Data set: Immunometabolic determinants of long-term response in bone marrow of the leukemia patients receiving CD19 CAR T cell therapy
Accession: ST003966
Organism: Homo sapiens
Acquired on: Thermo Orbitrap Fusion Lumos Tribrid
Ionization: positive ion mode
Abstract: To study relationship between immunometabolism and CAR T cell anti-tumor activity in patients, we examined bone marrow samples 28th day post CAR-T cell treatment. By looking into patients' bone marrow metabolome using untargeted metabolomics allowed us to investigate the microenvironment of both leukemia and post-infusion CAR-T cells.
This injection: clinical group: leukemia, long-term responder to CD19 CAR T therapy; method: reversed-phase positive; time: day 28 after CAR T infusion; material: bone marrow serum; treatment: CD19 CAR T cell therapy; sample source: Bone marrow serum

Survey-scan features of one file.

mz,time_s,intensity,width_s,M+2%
1133.7842,57,1.4e6,5,-
869.8224,57,1.2e6,4,-
900.8073,57,1.1e6,4,-
171.0628,57,1.1e6,9,-
1099.7886,57,1.1e6,3,-
201.0733,57,1.0e6,10,-
1039.7909,57,1.0e6,6,-
1017.8537,57,8.6e5,4,-
575.9372,57,8.3e5,4,-
313.0362,57,2.6e6,6,-
720.9602,57,2.0e6,6,-
788.9477,57,1.8e6,6,-
745.9058,57,1.5e6,4,-
1184.0976,57,1.5e6,4,-
616.9387,57,1.5e6,6,-
915.8731,57,1.2e6,5,-
1201.7701,57,1.0e6,5,-
791.8448,57,8.2e5,5,-
245.0486,57,7.8e5,6,-
531.0138,58,3.2e6,6,-
666.9888,58,2.3e6,6,-
711.9120,58,1.7e6,5,-
650.9327,58,1.7e6,4,-
949.8674,58,1.2e6,5,-
1088.7930,58,1.2e6,5,-
956.8754,58,1.2e6,5,-
395.0391,58,1.1e6,6,-
983.8604,58,1.0e6,5,-
1058.8542,58,9.5e5,3,-
1292.0861,58,9.0e5,5,-
1360.0717,58,8.5e5,3,-
938.9373,58,8.4e5,4,-
760.9006,58,7.9e5,5,-
413.2665,58,7.8e5,7,-
1085.8436,58,7.8e5,2,-
177.0611,59,4.2e6,7,-
745.3461,59,4.0e6,4,-
1111.2890,59,4.0e6,4,-
1314.7484,59,3.9e6,3,-
116.0706,59,3.6e6,10,-
